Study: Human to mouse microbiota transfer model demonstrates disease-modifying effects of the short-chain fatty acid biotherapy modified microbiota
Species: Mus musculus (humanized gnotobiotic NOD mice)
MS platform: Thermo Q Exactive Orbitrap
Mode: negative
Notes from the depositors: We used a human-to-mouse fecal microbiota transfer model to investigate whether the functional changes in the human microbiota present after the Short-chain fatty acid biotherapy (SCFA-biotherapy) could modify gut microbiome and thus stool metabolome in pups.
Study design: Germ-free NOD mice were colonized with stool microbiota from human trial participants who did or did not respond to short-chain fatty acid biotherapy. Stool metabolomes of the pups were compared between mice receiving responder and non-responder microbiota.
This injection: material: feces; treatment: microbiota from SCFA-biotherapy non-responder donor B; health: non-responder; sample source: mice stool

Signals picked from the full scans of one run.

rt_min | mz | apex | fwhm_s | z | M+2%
9.42 | 307.0820 | 1.0e7 | 17 | 1 | 2
9.45 | 181.0504 | 5.4e6 | 18 | 1 | -
9.45 | 289.0927 | 4.4e6 | 50 | 1 | -
9.48 | 403.1716 | 3.2e6 | 62 | 1 | -
9.53 | 172.0613 | 1.1e7 | 37 | 1 | -
9.53 | 159.0297 | 8.7e6 | 16 | 1 | -
9.53 | 188.0926 | 4.9e6 | 34 | 1 | -
9.57 | 185.0453 | 9.5e6 | 23 | - | -
9.63 | 187.0722 | 3.5e7 | 15 | 1 | 2
9.63 | 204.0875 | 3.6e6 | 48 | 1 | -
9.63 | 177.0402 | 3.6e6 | 18 | 1 | -
9.65 | 254.0667 | 1.4e7 | 21 | 1 | -
9.71 | 272.0770 | 3.7e6 | 70 | - | -
9.76 | 269.1254 | 7.1e6 | 45 | 1 | 6
9.86 | 361.1135 | 6.9e6 | 24 | - | -
9.88 | 111.0198 | 5.7e6 | 15 | - | -
9.91 | 164.0715 | 1.7e7 | 15 | 1 | -
9.91 | 194.9966 | 9.3e6 | 21 | 1 | -
9.98 | 89.0242 | 5.7e6 | 24 | - | -
9.98 | 251.0770 | 3.9e6 | 24 | - | -
9.98 | 245.1392 | 3.5e6 | 13 | - | -
10.00 | 253.1191 | 1.9e7 | 16 | 1 | 2
10.04 | 206.9965 | 1.5e8 | 15 | 1 | 4
10.10 | 332.0773 | 5.8e6 | 18 | 1 | -
10.21 | 287.0769 | 7.5e6 | 31 | 1 | -
10.24 | 235.0820 | 3.5e6 | 55 | - | -
10.28 | 211.0279 | 2.1e7 | 28 | - | -
10.30 | 239.0669 | 4.8e6 | 15 | 1 | -
10.33 | 259.0819 | 5.2e6 | 34 | - | -
10.33 | 172.0072 | 3.7e6 | 15 | 1 | -
10.34 | 135.0661 | 3.6e6 | 15 | 1 | -
10.34 | 305.0876 | 3.3e6 | 63 | - | -
10.39 | 225.0071 | 6.7e7 | 34 | 1 | 4
10.42 | 297.1089 | 3.5e6 | 30 | 1 | -
10.44 | 270.0979 | 5.9e6 | 30 | 1 | -
10.48 | 128.0351 | 5.2e6 | 29 | 1 | -
10.50 | 133.0504 | 3.3e6 | 26 | - | -
10.53 | 130.0871 | 1.6e7 | 15 | 1 | -
10.53 | 184.0612 | 3.2e6 | 20 | - | -
10.53 | 283.0938 | 2.9e6 | 21 | - | -
10.54 | 137.1043 | 5.1e6 | 15 | - | -
10.54 | 252.0987 | 5.1e6 | 16 | - | -
10.54 | 364.1507 | 3.2e6 | 16 | 1 | -
10.57 | 323.0978 | 1.8e7 | 22 | 1 | 3
10.57 | 183.0296 | 4.0e6 | 20 | - | -
10.62 | 139.0511 | 1.1e7 | 23 | 1 | -
10.66 | 277.0925 | 7.0e6 | 68 | - | -
10.71 | 331.1182 | 4.5e6 | 17 | 1 | 13
10.75 | 206.0719 | 4.4e6 | 13 | - | -
10.77 | 206.0134 | 5.6e6 | 10 | - | -
10.77 | 206.0616 | 5.4e6 | 15 | - | -
10.77 | 206.0835 | 4.4e6 | 6 | - | -
10.80 | 162.0558 | 3.4e7 | 15 | - | -
10.80 | 139.0398 | 5.4e6 | 19 | - | -
10.80 | 269.0426 | 4.2e6 | 17 | - | -
10.81 | 206.0454 | 9.1e8 | 15 | 1 | 1
10.81 | 227.0227 | 1.1e8 | 24 | 1 | 4
10.81 | 163.0609 | 4.0e7 | 30 | - | -
10.81 | 413.0982 | 2.0e7 | 11 | 1 | 3
10.81 | 435.0797 | 4.2e6 | 10 | 1 | -
10.81 | 306.0731 | 4.2e6 | 15 | - | -
10.81 | 242.0223 | 4.1e6 | 17 | - | -
10.81 | 160.0399 | 4.1e6 | 16 | - | -
10.81 | 282.0287 | 3.8e6 | 14 | - | -
10.83 | 269.0662 | 1.6e7 | 19 | 1 | -
10.84 | 245.0484 | 6.5e6 | 15 | 1 | -
10.84 | 370.1133 | 5.4e6 | 18 | - | -
10.86 | 305.0698 | 3.0e7 | 16 | - | -
10.86 | 267.0731 | 2.9e7 | 15 | 1 | -
10.86 | 191.0016 | 1.9e7 | 15 | - | -
10.86 | 152.0311 | 1.8e7 | 15 | 2 | -
10.86 | 206.0657 | 7.1e6 | 15 | - | -
10.86 | 206.0298 | 5.8e6 | 14 | - | -
10.86 | 164.0645 | 3.0e6 | 30 | - | -
10.87 | 206.0078 | 3.0e6 | 17 | - | -
10.89 | 135.0309 | 4.8e6 | 15 | - | -
10.95 | 226.0354 | 1.2e7 | 39 | 1 | -
10.95 | 217.1078 | 6.8e6 | 15 | 1 | -
10.96 | 286.0928 | 9.4e6 | 31 | - | -
10.96 | 305.1250 | 3.7e6 | 18 | - | -
11.01 | 241.1079 | 1.4e7 | 14 | 1 | -
11.02 | 130.0871 | 7.3e6 | 16 | 1 | -
11.02 | 231.0506 | 5.2e6 | 20 | - | -
11.09 | 159.0773 | 3.8e6 | 16 | 1 | -
11.10 | 174.0770 | 3.6e6 | 14 | - | -
11.12 | 203.0559 | 6.2e6 | 23 | 1 | -
11.18 | 229.0714 | 1.2e7 | 23 | 1 | -
11.18 | 177.0403 | 7.9e6 | 18 | 1 | -
11.18 | 149.0718 | 5.7e6 | 16 | 1 | -
11.18 | 119.0348 | 3.0e6 | 25 | - | -
11.19 | 287.1246 | 8.5e6 | 18 | 1 | -
11.19 | 247.1185 | 7.5e6 | 15 | 1 | -
11.19 | 139.0069 | 3.6e6 | 14 | - | -
11.19 | 309.1066 | 3.0e6 | 16 | 1 | -
11.25 | 202.0178 | 3.2e6 | 14 | 1 | -
11.27 | 158.0457 | 2.8e7 | 24 | 1 | 1
11.27 | 187.0974 | 5.5e6 | 13 | - | -
11.31 | 289.0927 | 8.7e6 | 19 | - | -
11.33 | 272.0771 | 3.9e6 | 32 | - | -
11.34 | 148.0437 | 3.7e6 | 14 | - | -
